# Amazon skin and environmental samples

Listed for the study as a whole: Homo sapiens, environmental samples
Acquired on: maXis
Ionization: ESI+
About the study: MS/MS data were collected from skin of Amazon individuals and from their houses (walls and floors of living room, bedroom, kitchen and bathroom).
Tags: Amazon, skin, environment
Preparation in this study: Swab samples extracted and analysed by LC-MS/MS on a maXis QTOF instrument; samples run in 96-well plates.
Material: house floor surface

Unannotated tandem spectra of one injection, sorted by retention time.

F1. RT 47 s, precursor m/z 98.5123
strong (>30%): 81.0684 82.0722 87.0037 90.9489

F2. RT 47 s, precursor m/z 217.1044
strong (>30%): 217.1042
medium (5-30%): 85.0030 112.0746 126.1124 150.0594 162.0325 191.1096 192.0673 194.0867 194.9477 204.0465 207.1222 209.0983 212.9596

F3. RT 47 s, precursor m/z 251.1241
strong (>30%): 101.0253 111.0834 123.0833 151.1182 155.1058 165.0520 182.0832 183.0691 199.0873 208.1392 219.0340 220.1004 233.0833 248.8033

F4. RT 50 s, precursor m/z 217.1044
strong (>30%): 217.1051
medium (5-30%): 97.0624 98.0599 118.0193 141.0978 160.0545 163.0895 169.0407 174.1082 181.0822 183.1010 185.1488 196.1075 199.0998

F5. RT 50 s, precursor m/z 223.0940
strong (>30%): 223.0926
medium (5-30%): 75.0465 95.0515 97.9910 109.1064 131.0560 164.0684 169.0459 176.0892 177.0913 181.0865 202.1057 205.1924 212.0552

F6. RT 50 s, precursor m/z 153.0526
strong (>30%): 85.0672 107.0884 108.0431 110.0110 111.9757 125.0986 140.0473 142.0472 145.0532 153.0548
medium (5-30%): 136.1087 137.0217 138.0406 141.0018

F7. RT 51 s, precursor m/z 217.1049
strong (>30%): 217.1042
medium (5-30%): 101.0991 125.9939 141.0901 154.0551 158.0772 161.0292 173.0943 178.0148 183.1009 184.1059 185.0881 207.1277 209.0599

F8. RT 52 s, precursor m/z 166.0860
strong (>30%): 120.0822 148.0301 157.0703 166.0889
medium (5-30%): 108.0781 108.9915 136.0440 139.0209 143.0288 146.0533 149.0210 149.0995 155.0531 155.1081

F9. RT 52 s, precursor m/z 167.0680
strong (>30%): 120.0827 167.0671
medium (5-30%): 84.9589 109.0288 121.1038 137.0308 141.9877 144.9612 145.0626 149.0962 150.0956 151.0788 156.0627 157.0926

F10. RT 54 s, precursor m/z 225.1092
strong (>30%): 99.0428 225.1090
medium (5-30%): 79.0529 123.1142 133.1031 153.0967 182.0669 184.0617 187.0825 189.1298 206.0133 207.1339 208.1413 223.0922

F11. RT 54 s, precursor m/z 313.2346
strong (>30%): 313.2343
medium (5-30%): 139.1121 141.0891 145.0507 149.0284 169.0215 181.0741 183.0997 203.0393 210.0161 213.0145 251.1530 263.1135 288.9697

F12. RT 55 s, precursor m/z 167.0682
strong (>30%): 167.0674
medium (5-30%): 84.9634 88.0226 107.0865 109.0632 113.9641 120.0823 136.0507 144.0565 147.0498 149.0941 151.1084 155.1107 158.0487

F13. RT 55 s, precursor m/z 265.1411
strong (>30%): 201.0952 249.1544 265.1389
medium (5-30%): 99.0429 107.0658 113.0364 153.0944 172.0473 179.1096 180.0847 191.1206 208.0942 223.1073 244.1795

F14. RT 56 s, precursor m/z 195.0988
strong (>30%): 76.0401 88.9990 119.0865 123.0458 130.0180 136.0716 155.0291 160.0797 164.0405 169.0925 172.9893 177.0667 181.0545 195.1007

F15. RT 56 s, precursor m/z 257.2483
strong (>30%): 165.9993 239.1617 257.2498
medium (5-30%): 85.0305 95.0845 157.0879 181.0812 185.0921 193.0439 210.0826 221.0304 222.1550 223.1383 236.1568

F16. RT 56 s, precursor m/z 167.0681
strong (>30%): 149.9681 167.0684
medium (5-30%): 97.0330 107.0860 109.0672 118.0300 124.0445 125.9837 135.0461 136.0576 139.1147 144.0277 148.0737 151.0325

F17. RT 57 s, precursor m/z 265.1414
strong (>30%): 95.0864 265.1412
medium (5-30%): 85.0653 99.0467 125.0718 149.1352 163.1529 173.1310 175.0665 179.0894 187.0771 209.1182 249.0497 257.0634

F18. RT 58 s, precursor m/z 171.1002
strong (>30%): 83.0529 91.0531 110.0672 115.0404 124.0444 127.0808 135.0806 139.0068 143.1017 150.0518 153.0939 161.0418 169.0535 171.1025

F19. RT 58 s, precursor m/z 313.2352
strong (>30%): 313.2343
medium (5-30%): 95.0611 143.1057 153.0524 155.0684 155.1055 167.0895 177.0929 183.0964 189.1657 199.0982 234.0774 236.0159 271.2633

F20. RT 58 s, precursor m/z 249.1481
strong (>30%): 114.0850 125.0962 129.0562 165.0680 167.0406 168.1035 194.0365 197.0640 199.0253 205.0869 207.1362 209.1144 232.1136 237.1198

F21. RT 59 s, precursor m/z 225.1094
strong (>30%): 225.1097
medium (5-30%): 99.0823 151.1082 161.1049 165.0501 166.0960 167.0733 185.1513 201.0206 205.1097 207.1034 207.1380 209.1539 213.0608

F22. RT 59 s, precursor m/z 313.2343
strong (>30%): 183.0985 313.2365
medium (5-30%): 95.0844 114.0903 115.0767 123.1140 149.0246 177.0162 181.1291 183.0671 195.0653 201.1654 221.1720 292.1619

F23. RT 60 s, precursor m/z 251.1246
strong (>30%): 251.1232
medium (5-30%): 95.0514 103.0414 113.0595 121.1017 153.0991 165.1038 191.1039 202.0716 204.0604 215.1291 232.1045 233.1500 234.0822

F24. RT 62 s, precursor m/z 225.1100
strong (>30%): 207.1387 225.1127
medium (5-30%): 97.0633 127.0743 127.1118 151.1133 161.0672 165.0683 179.1442 183.1010 201.1008 206.0763 209.1213 209.1545

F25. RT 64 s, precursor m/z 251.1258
strong (>30%): 85.0306 98.1073 109.0664 133.0850 170.0764 188.0712 189.0430 190.1298 191.0622 193.1323 199.1519 209.0841 211.0087 251.1290

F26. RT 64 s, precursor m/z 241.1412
strong (>30%): 87.0480 97.1023 99.0429 119.0887 128.0848 133.0987 153.1018 157.1029 161.1254 177.0985 183.0981 205.1385 207.1402 241.1404

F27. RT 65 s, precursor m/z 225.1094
strong (>30%): 225.1094
medium (5-30%): 105.0684 109.0623 139.0844 166.0608 167.0358 169.0848 179.0059 183.0997 205.0428 205.0645 207.1376 209.1213 213.0670

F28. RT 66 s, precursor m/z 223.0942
strong (>30%): 223.0938
medium (5-30%): 105.0715 125.1013 127.1168 135.0844 141.0349 146.0606 181.0865 182.9876 183.0976 198.1458 200.9993 201.0893 207.1412

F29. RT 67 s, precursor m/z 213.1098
strong (>30%): 99.0784 106.0254 131.0856 149.0600 153.0884 155.0715 167.1077 170.9615 173.0867 195.1238 197.1188 199.0227 203.0593 213.1067

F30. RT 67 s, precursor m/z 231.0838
strong (>30%): 231.0850
medium (5-30%): 87.0488 131.0652 132.0343 153.0944 157.0954 172.0948 174.0794 185.0702 195.1033 196.1249 197.0810 213.0726 224.1239

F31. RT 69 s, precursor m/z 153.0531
strong (>30%): 83.0494 95.0516 130.0180 130.0452 137.0567 137.8772 142.0188 142.9695 143.0204 143.0965 153.0538
medium (5-30%): 109.0996 126.0901 141.0349

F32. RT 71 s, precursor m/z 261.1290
strong (>30%): 261.1312
medium (5-30%): 85.0671 111.0770 139.0467 166.0965 179.1200 183.1038 185.0594 195.0848 196.0690 205.0015 210.0824 243.0280 245.1494

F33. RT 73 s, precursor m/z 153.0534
strong (>30%): 113.0554 153.0536
medium (5-30%): 85.1001 91.0531 97.0996 108.0803 109.0435 112.9772 118.0646 125.9828 130.9604 135.0825 135.0992 141.0513

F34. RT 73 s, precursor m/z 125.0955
strong (>30%): 125.0952
medium (5-30%): 84.9590 97.0663 107.0826

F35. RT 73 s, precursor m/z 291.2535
strong (>30%): 123.0415 139.0391 179.0669
medium (5-30%): 89.0796 94.0733 133.0865 135.0854 145.0986 159.1076 167.0511 231.0832 249.1156 269.0448 271.1555

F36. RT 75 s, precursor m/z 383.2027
strong (>30%): 183.0985 222.0838 223.0931 224.1030 225.0721 225.1078
medium (5-30%): 173.0657 195.0682 199.0928 209.0809 213.1538 221.0786 226.1080 253.0818

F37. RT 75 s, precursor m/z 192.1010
strong (>30%): 170.0658 192.1024
medium (5-30%): 95.0845 129.0337 140.0543 144.9646 145.0699 149.0540 150.8445 167.9772 169.9725 173.0887 174.1265 184.0737

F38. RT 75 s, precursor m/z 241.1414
strong (>30%): 90.0599 99.0429 111.0791 121.0667 181.0838 181.1319 183.0985 185.0974 187.0784 190.1022 201.0331 205.0842 205.1952 241.1418

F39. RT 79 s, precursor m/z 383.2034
strong (>30%): 183.0989 195.0626 199.1004 223.0980 224.0896 225.1094
medium (5-30%): 168.0676 200.1020 211.0920 217.1606 221.0765 223.0655 225.0731 243.0901

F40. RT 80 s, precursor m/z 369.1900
strong (>30%): 183.0983 184.0305 199.0956 209.0792 367.2083
medium (5-30%): 153.0476 183.0635 185.1055 197.0697 210.0162 226.9902 238.9942 352.2680 367.2714

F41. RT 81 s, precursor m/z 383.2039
strong (>30%): 183.1008 209.0791 223.0923 224.0941 225.1082
medium (5-30%): 135.0923 164.0047 211.0662 221.1009 225.0733 225.1518 226.1104 235.0916 252.0720

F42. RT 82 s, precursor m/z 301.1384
strong (>30%): 114.0850 115.0746 129.0450 137.0599 165.0988 173.0447 183.1013 211.0748 225.0862 234.1536 259.0371 286.1715 299.1148 299.1713

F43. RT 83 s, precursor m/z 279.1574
strong (>30%): 149.0231
medium (5-30%): 95.0874 109.0642 139.0748 151.0422 153.0868 159.1119 168.0933 193.0851 205.0862 211.0349 245.0996 262.1404 263.1682

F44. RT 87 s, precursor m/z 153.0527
strong (>30%): 153.0551
medium (5-30%): 78.9999 81.0701 93.0713 95.0504 97.0643 97.9910 111.0456 111.0854 116.9762 117.0451 118.0473 125.0650 143.0012

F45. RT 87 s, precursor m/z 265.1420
strong (>30%): 249.1085 265.1421
medium (5-30%): 115.0426 123.0864 127.0742 160.9940 181.8792 183.1023 191.0490 197.0251 207.1220 209.1412 228.0908 249.1501

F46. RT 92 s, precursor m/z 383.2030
strong (>30%): 183.1000 223.0928 225.1091
medium (5-30%): 180.0979 181.0850 182.9721 205.1212 211.0913 217.0844 218.0962 242.0373 259.0959 305.1658 311.1159

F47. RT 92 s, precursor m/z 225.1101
strong (>30%): 225.1095
medium (5-30%): 83.0512 150.0495 151.1142 159.9665 162.0628 172.0733 189.1288 194.0893 202.0916 204.1089 205.0700 208.0983 209.1544

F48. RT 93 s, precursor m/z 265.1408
strong (>30%): 97.0878 123.0691 125.0652 125.0963 149.0940 152.9984 155.0735 189.1358 192.1416 197.0280 225.0386 231.0096 247.1084 265.1405

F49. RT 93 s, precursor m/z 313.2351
strong (>30%): 183.0986 313.2348
medium (5-30%): 97.0643 114.0915 127.0563 149.0236 165.1254 181.1026 203.9896 205.0757 209.0292 233.0993 271.2800 297.2131

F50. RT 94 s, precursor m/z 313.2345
strong (>30%): 183.0984 313.2331
medium (5-30%): 114.0915 161.0394 167.0203 178.0813 179.0324 179.1095 181.0892 182.1019 194.1669 205.1213 207.0535 279.1924

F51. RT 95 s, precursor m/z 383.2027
strong (>30%): 183.1004 184.1028 223.0916 225.1100
medium (5-30%): 151.0815 181.0879 183.0340 195.0663 199.0966 225.0741 227.1371 252.0709 359.1222 362.2409

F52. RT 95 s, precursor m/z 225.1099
strong (>30%): 225.1091
medium (5-30%): 109.0996 111.0435 125.0630 127.1123 135.0808 150.0325 164.0557 181.0838 181.1266 183.0663 189.1292 206.1105 207.0995

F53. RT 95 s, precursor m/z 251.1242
strong (>30%): 251.1274
medium (5-30%): 84.0525 98.0009 135.0831 153.0919 157.1003 184.0722 187.0799 189.0894 230.0980 233.0745 233.1227 234.1598 235.0063

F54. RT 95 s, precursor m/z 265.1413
strong (>30%): 85.0635 141.0939 141.1293 145.1011 146.0414 173.1311 177.0887 181.0490 183.1054 194.0893 204.1486 225.0236 248.0280 265.1442

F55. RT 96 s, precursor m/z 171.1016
strong (>30%): 125.0581 135.0415 143.1036 171.0978
medium (5-30%): 83.0871 85.0287 95.0477 116.0600 128.9457 130.0249 151.0546 152.0752 155.0686 159.0701

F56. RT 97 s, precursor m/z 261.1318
strong (>30%): 261.1317
medium (5-30%): 100.0326 143.1060 161.0445 161.0899 162.0781 167.1437 171.0823 180.0874 200.1378 217.0670 225.1937 229.0136 245.1367

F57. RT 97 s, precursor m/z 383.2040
strong (>30%): 183.0978 223.0925 225.1082
medium (5-30%): 114.0915 184.0977 193.0300 208.0818 221.0793 224.0990 226.1195 227.0742 241.0920 261.0603 354.1027

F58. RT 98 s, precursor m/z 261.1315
strong (>30%): 199.0628 261.1297
medium (5-30%): 83.0857 101.0613 114.0979 125.0608 137.0916 143.1053 183.0771 183.1443 200.0928 207.1422 234.1294 239.1634

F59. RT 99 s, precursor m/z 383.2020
strong (>30%): 183.0988 223.0941 225.1077
medium (5-30%): 85.0305 112.0767 181.0842 199.1013 205.0473 221.0721 223.1458 226.1135 241.0467 259.2293 359.2428

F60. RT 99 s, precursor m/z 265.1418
strong (>30%): 171.0829 209.1164 249.1448 265.1423
medium (5-30%): 123.0457 131.0036 199.0647 223.0411 228.0548 228.9985 230.1461 241.0517 245.0842 247.0989
